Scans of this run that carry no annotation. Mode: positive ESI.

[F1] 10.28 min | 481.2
intense, over 25% at m/z 481.3.
moderate, 5 to 25% at m/z 159.0,339.6,339.9,411.7,419.5,444.3,446.3,481.0,481.2,481.6.
faint, up to 5% at m/z 147.1,159.9,185.8,189.0,233.9,262.9,284.4,284.8,337.2,411.1,411.7,415.0,415.3,430.1,465.7,479.3,479.3.

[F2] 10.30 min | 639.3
intense, over 25% at m/z 639.4.
moderate, 5 to 25% at m/z 149.1,159.0,164.9,226.9,233.0,242.9,251.0,266.0,299.2,300.8,316.2,334.0,349.2,363.9,434.8,435.0,439.0,461.0,507.0,554.2,569.3,570.3,572.4,635.5,636.4,636.5,639.6.

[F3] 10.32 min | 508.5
intense, over 25% at m/z 508.6.
moderate, 5 to 25% at m/z 508.3.
faint, up to 5% at m/z 142.1,159.0,181.0,227.0,227.2,240.0,257.3,269.9,272.2,287.2,291.2,306.9,327.2,345.9,371.1,427.3,437.2,442.3,442.9,443.3,462.8,498.9,505.2,505.8,508.4,508.8.

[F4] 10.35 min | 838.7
intense, over 25% at m/z 159.0,227.0,362.9,430.9,498.9,566.9,634.9,702.9.
moderate, 5 to 25% at m/z 121.0,177.1,266.0,295.0,359.0,425.5,431.0,432.9,441.3,448.3,617.3,703.8,703.9,770.9,771.5,774.9,836.8,838.5,838.6,839.1.

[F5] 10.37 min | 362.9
intense, over 25% at m/z 159.0,227.0.
moderate, 5 to 25% at m/z 157.0,184.9,194.2,203.0,228.0,283.2,305.2,306.2,316.7,326.5,340.9,345.2,355.6,360.1,360.2,361.1,361.1,361.2,361.2,361.3,362.7,363.1,363.2,363.2.

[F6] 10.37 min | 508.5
intense, over 25% at m/z 508.6.
moderate, 5 to 25% at m/z 226.9,256.3,270.3,282.7,306.9,347.2,438.2,441.3,508.3.
faint, up to 5% at m/z 166.6,184.9,233.7,240.0,305.0,311.3,327.2,337.2,356.9,421.2,437.2,444.9,464.3,474.8,505.2,506.3,508.5,508.8.

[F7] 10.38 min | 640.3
intense, over 25% at m/z 226.9,283.3,569.3,570.3,638.7,640.4.
moderate, 5 to 25% at m/z 228.0,243.1,283.2,284.3,287.1,307.2,363.1,369.2,373.2,430.9,456.2,472.9,503.1,504.2,505.0,554.4,573.3,585.5,611.4,637.5,638.4,640.6.

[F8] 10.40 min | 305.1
intense, over 25% at m/z 305.2.
moderate, 5 to 25% at m/z 121.1,140.3,145.1,170.0,216.0,220.0,234.9,303.1,303.1,303.2.
faint, up to 5% at m/z 149.0,288.9.

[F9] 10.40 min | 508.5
intense, over 25% at m/z 508.6.
moderate, 5 to 25% at m/z 210.1,256.3,437.2,442.3,506.6,508.3.
faint, up to 5% at m/z 150.1,159.0,172.0,266.0,267.2,284.3,302.0,306.9,307.9,316.2,343.5,344.1,371.2,374.9,428.2,441.2,481.0,505.2,506.5,506.8,508.5.

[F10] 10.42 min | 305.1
intense, over 25% at m/z 305.2.
moderate, 5 to 25% at m/z 167.0,240.0,303.1,303.1,305.1.
faint, up to 5% at m/z 131.1,163.9,206.9,244.1.

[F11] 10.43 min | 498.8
intense, over 25% at m/z 159.0,227.0,362.9,495.6.
moderate, 5 to 25% at m/z 141.4,160.0,175.0,218.1,218.1,228.0,243.9,265.2,294.9,320.9,359.9,361.1,364.1,388.9,455.1,459.0,463.8,464.3,496.3,496.6,496.8,497.3,498.4,499.2.

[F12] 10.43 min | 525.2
intense, over 25% at m/z 522.6,525.3.
moderate, 5 to 25% at m/z 156.1,184.9,252.9,255.9,270.3,271.3,283.2,306.9,309.3,320.9,353.2,361.0,388.8,439.2,455.3,456.8,515.8,522.3,523.3,523.3,523.6,525.2,525.4,525.4,525.6.

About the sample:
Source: Cyanobacteria
Instrument: maXis
Study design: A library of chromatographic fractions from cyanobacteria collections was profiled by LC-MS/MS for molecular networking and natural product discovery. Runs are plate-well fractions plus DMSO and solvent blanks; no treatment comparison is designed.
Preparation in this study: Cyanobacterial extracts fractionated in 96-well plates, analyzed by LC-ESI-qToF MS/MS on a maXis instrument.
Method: LC-ESI-qToF MS/MS, maXis
Study: Cyanobacteria
